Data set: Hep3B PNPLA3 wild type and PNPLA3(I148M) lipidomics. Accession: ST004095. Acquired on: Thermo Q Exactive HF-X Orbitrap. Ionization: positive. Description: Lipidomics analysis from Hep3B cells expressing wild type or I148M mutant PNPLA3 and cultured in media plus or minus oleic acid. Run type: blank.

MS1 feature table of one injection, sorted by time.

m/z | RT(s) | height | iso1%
430.364 | 1373 | 1.1e5 | -
696.219 | 1374 | 1.8e5 | -
277.216 | 1374 | 1.7e5 | -
223.169 | 1374 | 1.5e5 | -
211.169 | 1374 | 1.4e5 | -
319.284 | 1374 | 1.4e5 | -
498.901 | 1374 | 1.3e5 | -
204.123 | 1374 | 1.1e5 | -
518.369 | 1374 | 1.0e5 | -
591.564 | 1375 | 1.5e5 | -
275.200 | 1375 | 1.4e5 | -
605.387 | 1375 | 1.3e5 | -
270.279 | 1375 | 1.3e5 | -
775.673 | 1375 | 1.3e5 | -
213.148 | 1375 | 1.2e5 | -
736.541 | 1375 | 1.1e5 | -
224.186 | 1375 | 1.1e5 | -
341.108 | 1375 | 1.1e5 | -
581.494 | 1376 | 1.5e5 | -
267.195 | 1376 | 1.5e5 | -
277.910 | 1376 | 1.4e5 | -
271.227 | 1376 | 1.3e5 | -
260.185 | 1376 | 1.2e5 | -
633.636 | 1376 | 1.2e5 | -
704.658 | 1377 | 1.9e5 | -
940.851 | 1377 | 1.7e5 | -
330.170 | 1377 | 1.6e5 | -
393.298 | 1377 | 1.5e5 | -
483.272 | 1377 | 1.4e5 | -
299.221 | 1377 | 1.2e5 | -
266.138 | 1377 | 1.1e5 | -
540.411 | 1378 | 1.3e5 | -
268.175 | 1378 | 1.2e5 | -
709.613 | 1378 | 1.1e5 | -
341.267 | 1378 | 1.1e5 | -
594.600 | 1379 | 1.8e5 | -
287.147 | 1379 | 1.6e5 | -
243.207 | 1379 | 1.5e5 | -
233.154 | 1379 | 1.2e5 | -
225.185 | 1380 | 1.8e5 | -
1040.045 | 1380 | 1.4e5 | -
308.243 | 1380 | 1.3e5 | -
546.528 | 1380 | 1.2e5 | -
1022.104 | 1380 | 1.2e5 | -
352.321 | 1380 | 1.1e5 | -
1049.129 | 1380 | 9.3e4 | -
761.649 | 1380 | 1.5e5 | -
353.230 | 1380 | 1.5e5 | -
469.393 | 1380 | 1.4e5 | -
289.180 | 1380 | 1.3e5 | -
443.334 | 1380 | 1.2e5 | -
624.544 | 1380 | 1.1e5 | -
707.636 | 1380 | 1.1e5 | -
485.290 | 1380 | 9.8e4 | -
565.462 | 1381 | 1.9e5 | -
878.641 | 1381 | 1.4e5 | -
287.200 | 1381 | 1.2e5 | -
537.431 | 1382 | 1.4e5 | -
681.686 | 1382 | 1.4e5 | -
302.790 | 1382 | 1.0e5 | -
608.391 | 1382 | 9.1e4 | -
442.301 | 1383 | 1.5e5 | -
999.872 | 1383 | 1.5e5 | -
605.604 | 1383 | 1.4e5 | -
816.717 | 1383 | 1.4e5 | -
965.863 | 1383 | 1.4e5 | -
815.778 | 1383 | 1.4e5 | -
736.541 | 1383 | 1.2e5 | -
554.176 | 1383 | 1.1e5 | -
235.169 | 1383 | 1.1e5 | -
567.573 | 1383 | 1.1e5 | -
565.500 | 1383 | 1.0e5 | -
356.909 | 1383 | 8.8e4 | -
552.487 | 1384 | 1.8e5 | -
216.196 | 1384 | 1.5e5 | -
248.124 | 1384 | 1.5e5 | -
593.493 | 1384 | 1.3e5 | -
609.563 | 1384 | 1.2e5 | -
294.243 | 1385 | 1.9e5 | -
563.577 | 1385 | 1.1e5 | -
314.269 | 1385 | 1.0e5 | -
737.509 | 1386 | 1.8e5 | -
677.662 | 1386 | 1.5e5 | -
421.201 | 1386 | 1.4e5 | -
286.246 | 1386 | 1.2e5 | -
574.559 | 1386 | 1.2e5 | -
338.217 | 1386 | 1.2e5 | -
300.290 | 1386 | 1.2e5 | -
708.494 | 1387 | 1.7e5 | -
253.216 | 1387 | 1.2e5 | -
294.148 | 1387 | 1.1e5 | -
616.490 | 1387 | 1.1e5 | -
278.269 | 1387 | 1.0e5 | -
364.305 | 1387 | 9.3e4 | -
435.456 | 1387 | 2.0e5 | -
386.196 | 1387 | 1.7e5 | -
609.525 | 1387 | 1.6e5 | -
266.173 | 1387 | 1.4e5 | -
280.263 | 1387 | 1.3e5 | -
966.040 | 1388 | 1.9e5 | -
701.677 | 1388 | 1.6e5 | -
587.549 | 1388 | 1.5e5 | -
353.136 | 1388 | 1.3e5 | -
476.306 | 1388 | 1.3e5 | -
580.517 | 1389 | 1.3e5 | -
365.229 | 1389 | 1.1e5 | -
255.195 | 1389 | 9.7e4 | -
518.260 | 1390 | 1.7e5 | -
207.159 | 1390 | 1.6e5 | -
271.227 | 1390 | 1.3e5 | -
243.207 | 1390 | 1.1e5 | -
212.136 | 1390 | 1.1e5 | -
734.642 | 1390 | 9.1e4 | -
287.081 | 1391 | 1.2e5 | -
399.308 | 1391 | 9.3e4 | -
218.108 | 1392 | 1.0e5 | -
267.232 | 1392 | 9.0e4 | -
1012.917 | 1393 | 1.6e5 | -
229.105 | 1393 | 1.3e5 | -
1040.045 | 1393 | 1.2e5 | -
741.578 | 1393 | 1.2e5 | -
637.596 | 1393 | 1.2e5 | -
622.603 | 1393 | 9.0e4 | -
820.599 | 1394 | 1.6e5 | -
546.528 | 1394 | 1.5e5 | -
496.385 | 1394 | 1.4e5 | -
291.272 | 1394 | 1.3e5 | -
211.169 | 1394 | 1.3e5 | -
1021.099 | 1394 | 1.2e5 | -
243.019 | 1395 | 1.9e5 | -
251.200 | 1395 | 1.7e5 | -
594.601 | 1395 | 1.4e5 | -
261.066 | 1395 | 1.3e5 | -
705.693 | 1395 | 1.3e5 | -
302.196 | 1395 | 1.1e5 | -
540.411 | 1395 | 1.0e5 | -
447.346 | 1395 | 1.7e5 | -
299.258 | 1395 | 1.3e5 | -
356.909 | 1395 | 1.3e5 | -
409.198 | 1395 | 1.2e5 | -
966.866 | 1395 | 1.2e5 | -
395.355 | 1396 | 1.7e5 | -
704.658 | 1396 | 1.6e5 | -
775.674 | 1396 | 1.5e5 | -
288.253 | 1396 | 1.4e5 | -
709.613 | 1396 | 1.3e5 | -
401.352 | 1396 | 1.1e5 | -
520.332 | 1396 | 1.0e5 | -
707.081 | 1397 | 1.9e5 | -
1268.141 | 1397 | 1.8e5 | -
269.074 | 1397 | 1.7e5 | -
204.123 | 1397 | 1.6e5 | -
596.512 | 1397 | 1.4e5 | -
270.243 | 1397 | 1.2e5 | -
272.258 | 1397 | 1.2e5 | -
421.351 | 1397 | 1.1e5 | -
637.557 | 1397 | 1.1e5 | -
253.180 | 1397 | 1.1e5 | -
216.159 | 1398 | 1.4e5 | -
605.388 | 1398 | 1.4e5 | -
464.357 | 1398 | 1.3e5 | -
736.541 | 1398 | 1.2e5 | -
594.573 | 1398 | 1.2e5 | -
295.263 | 1398 | 1.1e5 | -
535.545 | 1398 | 1.1e5 | -
259.206 | 1398 | 1.1e5 | -
577.513 | 1399 | 1.8e5 | -
235.101 | 1399 | 1.4e5 | -
998.887 | 1399 | 1.4e5 | -
999.872 | 1399 | 1.3e5 | -
216.923 | 1399 | 1.3e5 | -
277.910 | 1400 | 1.6e5 | -
449.434 | 1400 | 1.5e5 | -
267.159 | 1400 | 1.4e5 | -
698.649 | 1400 | 1.4e5 | -
252.181 | 1400 | 1.4e5 | -
602.590 | 1400 | 1.3e5 | -
314.268 | 1400 | 1.0e5 | -
628.194 | 1400 | 1.0e5 | -
563.534 | 1401 | 1.7e5 | -
552.486 | 1401 | 1.5e5 | -
234.206 | 1401 | 1.4e5 | -
401.324 | 1401 | 1.4e5 | -
287.200 | 1401 | 1.3e5 | -
432.238 | 1401 | 1.2e5 | -
497.440 | 1401 | 1.2e5 | -
260.186 | 1401 | 1.2e5 | -
1009.059 | 1401 | 9.9e4 | -
212.136 | 1402 | 1.6e5 | -
307.225 | 1402 | 1.6e5 | -
266.139 | 1403 | 1.5e5 | -
633.636 | 1403 | 1.2e5 | -
220.935 | 1403 | 1.2e5 | -
277.216 | 1403 | 1.9e5 | -
223.169 | 1403 | 1.8e5 | -
537.431 | 1403 | 1.5e5 | -
233.153 | 1403 | 1.4e5 | -
567.573 | 1403 | 1.2e5 | -
274.201 | 1403 | 1.1e5 | -
759.713 | 1403 | 1.1e5 | -
369.299 | 1403 | 1.1e5 | -
1041.929 | 1404 | 1.5e5 | -
761.649 | 1404 | 1.4e5 | -
248.124 | 1404 | 1.3e5 | -
701.561 | 1405 | 1.6e5 | -
274.188 | 1405 | 1.5e5 | -
566.543 | 1405 | 1.4e5 | -
314.269 | 1405 | 1.1e5 | -
272.222 | 1405 | 1.1e5 | -
707.081 | 1405 | 1.0e5 | -
482.446 | 1406 | 1.3e5 | -
734.640 | 1406 | 1.3e5 | -
330.170 | 1406 | 1.2e5 | -
416.373 | 1407 | 1.2e5 | -
302.790 | 1407 | 1.1e5 | -
399.347 | 1407 | 1.0e5 | -
510.478 | 1408 | 2.0e5 | -
239.128 | 1408 | 1.7e5 | -
533.541 | 1408 | 1.4e5 | -
681.685 | 1408 | 1.4e5 | -
775.711 | 1408 | 1.1e5 | -
736.541 | 1408 | 1.1e5 | -
593.493 | 1408 | 9.0e4 | -
965.863 | 1409 | 2.0e5 | -
271.169 | 1409 | 1.7e5 | -
982.862 | 1409 | 1.4e5 | -
309.205 | 1409 | 1.4e5 | -
243.207 | 1409 | 1.2e5 | -
452.358 | 1409 | 1.2e5 | -
719.617 | 1409 | 1.1e5 | -
407.425 | 1409 | 1.0e5 | -
658.651 | 1409 | 9.5e4 | -
253.216 | 1410 | 1.5e5 | -
816.718 | 1410 | 1.3e5 | -
707.635 | 1410 | 1.2e5 | -
257.267 | 1410 | 1.0e5 | -
225.196 | 1410 | 9.3e4 | -
594.601 | 1410 | 1.9e5 | -
938.008 | 1410 | 1.9e5 | -
302.196 | 1410 | 1.2e5 | -
353.136 | 1410 | 1.2e5 | -
266.147 | 1410 | 1.0e5 | -
293.210 | 1410 | 1.0e5 | -
304.248 | 1411 | 1.4e5 | -
999.872 | 1411 | 1.2e5 | -
216.196 | 1411 | 1.2e5 | -
271.190 | 1411 | 9.1e4 | -
386.196 | 1412 | 1.8e5 | -
704.658 | 1412 | 1.6e5 | -
447.345 | 1412 | 1.5e5 | -
609.564 | 1412 | 1.2e5 | -
757.693 | 1412 | 1.1e5 | -
267.232 | 1412 | 1.0e5 | -
209.081 | 1413 | 1.5e5 | -
270.243 | 1413 | 1.2e5 | -
322.272 | 1413 | 9.8e4 | -
316.285 | 1414 | 1.8e5 | -
261.110 | 1414 | 1.5e5 | -
299.221 | 1414 | 1.4e5 | -
994.073 | 1414 | 1.4e5 | -
423.419 | 1414 | 1.3e5 | -
658.624 | 1414 | 1.2e5 | -
502.317 | 1414 | 1.2e5 | -
287.125 | 1415 | 1.4e5 | -
319.284 | 1415 | 1.3e5 | -
581.494 | 1415 | 1.2e5 | -
722.587 | 1415 | 1.0e5 | -
1007.863 | 1416 | 1.9e5 | -
416.373 | 1416 | 1.4e5 | -
494.480 | 1416 | 1.4e5 | -
275.201 | 1416 | 1.3e5 | -
234.206 | 1416 | 1.1e5 | -
369.311 | 1416 | 1.1e5 | -
791.592 | 1417 | 2.0e5 | -
432.280 | 1417 | 1.4e5 | -
311.294 | 1417 | 1.2e5 | -
983.814 | 1417 | 1.1e5 | -
660.517 | 1417 | 1.1e5 | -
665.564 | 1417 | 1.1e5 | -
507.514 | 1418 | 1.3e5 | -
220.934 | 1418 | 1.2e5 | -
352.321 | 1418 | 1.2e5 | -
717.668 | 1418 | 1.2e5 | -
546.527 | 1418 | 1.2e5 | -
321.240 | 1418 | 1.2e5 | -
848.630 | 1418 | 1.2e5 | -
496.385 | 1418 | 1.1e5 | -
698.650 | 1418 | 1.0e5 | -
354.336 | 1418 | 9.8e4 | -
524.455 | 1418 | 9.7e4 | -
1012.014 | 1418 | 9.4e4 | -
277.216 | 1418 | 1.9e5 | -
271.227 | 1418 | 1.6e5 | -
469.393 | 1418 | 1.6e5 | -
283.226 | 1418 | 1.6e5 | -
235.101 | 1418 | 1.4e5 | -
554.176 | 1418 | 1.3e5 | -
412.321 | 1418 | 1.2e5 | -
719.619 | 1418 | 1.1e5 | -
228.159 | 1418 | 1.0e5 | -
294.243 | 1419 | 1.6e5 | -
552.244 | 1419 | 1.5e5 | -
642.601 | 1419 | 1.4e5 | -
909.977 | 1419 | 1.2e5 | -
593.494 | 1419 | 1.1e5 | -
777.575 | 1419 | 9.3e4 | -
1163.088 | 1420 | 1.7e5 | 104
246.170 | 1420 | 1.6e5 | -
775.710 | 1420 | 1.6e5 | -
216.159 | 1420 | 1.4e5 | -
261.110 | 1420 | 1.3e5 | -
277.910 | 1420 | 1.3e5 | -
303.232 | 1421 | 1.6e5 | -
308.243 | 1421 | 1.4e5 | -
258.206 | 1421 | 1.2e5 | -
293.174 | 1421 | 1.2e5 | -
330.300 | 1422 | 1.8e5 | -
759.522 | 1422 | 1.4e5 | -
299.222 | 1422 | 1.1e5 | -
310.310 | 1423 | 8.7e4 | -
707.080 | 1424 | 1.6e5 | -
271.169 | 1424 | 1.6e5 | -
465.448 | 1424 | 1.5e5 | -
704.659 | 1424 | 1.5e5 | -
248.124 | 1424 | 1.2e5 | -
409.371 | 1425 | 1.7e5 | -
505.510 | 1425 | 1.7e5 | -
464.357 | 1425 | 1.1e5 | -
213.148 | 1425 | 1.3e5 | -
369.311 | 1425 | 1.2e5 | -
999.874 | 1425 | 1.1e5 | -
574.559 | 1425 | 9.7e4 | -
255.232 | 1426 | 1.4e5 | -
994.072 | 1426 | 1.3e5 | -
533.541 | 1426 | 1.2e5 | -
326.254 | 1426 | 1.2e5 | -
535.546 | 1426 | 1.1e5 | -
500.168 | 1427 | 1.9e5 | -
269.074 | 1427 | 1.5e5 | -
447.346 | 1427 | 1.4e5 | -
605.604 | 1427 | 1.4e5 | -
272.258 | 1427 | 1.2e5 | -
284.910 | 1427 | 9.9e4 | -
745.693 | 1428 | 1.7e5 | -
637.596 | 1428 | 1.2e5 | -
1012.015 | 1428 | 1.2e5 | -
909.977 | 1428 | 1.2e5 | -
281.173 | 1428 | 1.0e5 | -
243.019 | 1429 | 1.4e5 | -
546.527 | 1429 | 1.3e5 | -
580.517 | 1429 | 1.3e5 | -
677.662 | 1429 | 1.3e5 | -
260.186 | 1429 | 1.2e5 | -
616.490 | 1429 | 1.1e5 | -
284.295 | 1430 | 2.0e5 | -
322.272 | 1430 | 1.2e5 | -
286.246 | 1430 | 1.2e5 | -
380.976 | 1430 | 1.0e5 | -
616.463 | 1430 | 9.7e4 | -
572.463 | 1430 | 9.0e4 | -
708.494 | 1431 | 2.0e5 | -
693.687 | 1431 | 2.0e5 | 46
518.259 | 1431 | 1.4e5 | -
564.359 | 1431 | 1.2e5 | -
354.336 | 1431 | 1.2e5 | -
539.542 | 1431 | 1.0e5 | -
497.440 | 1431 | 1.0e5 | -
650.635 | 1431 | 1.0e5 | -
304.175 | 1431 | 9.6e4 | -
369.298 | 1431 | 9.3e4 | -
209.154 | 1433 | 1.8e5 | -
216.923 | 1433 | 1.6e5 | -
311.221 | 1433 | 1.2e5 | -
783.672 | 1433 | 1.1e5 | -
266.173 | 1433 | 1.6e5 | -
319.284 | 1433 | 1.5e5 | -
567.573 | 1433 | 1.2e5 | -
270.279 | 1433 | 1.1e5 | -
274.188 | 1434 | 1.4e5 | -
336.326 | 1434 | 1.1e5 | -
695.643 | 1435 | 1.4e5 | -
300.290 | 1435 | 1.2e5 | -
624.543 | 1435 | 1.2e5 | -
266.138 | 1435 | 1.2e5 | -
642.602 | 1435 | 1.1e5 | -
1041.928 | 1436 | 1.5e5 | -
257.267 | 1436 | 1.2e5 | -
759.522 | 1436 | 1.1e5 | -
520.333 | 1437 | 9.2e4 | -
987.889 | 1438 | 2.0e5 | -
234.206 | 1438 | 1.5e5 | -
563.534 | 1438 | 1.3e5 | -
685.435 | 1438 | 1.3e5 | -
815.778 | 1438 | 1.1e5 | -
295.956 | 1438 | 1.1e5 | -
239.200 | 1438 | 9.1e4 | -
607.391 | 1439 | 1.4e5 | -
261.066 | 1439 | 1.3e5 | -
288.253 | 1439 | 1.3e5 | -
243.207 | 1439 | 1.3e5 | -
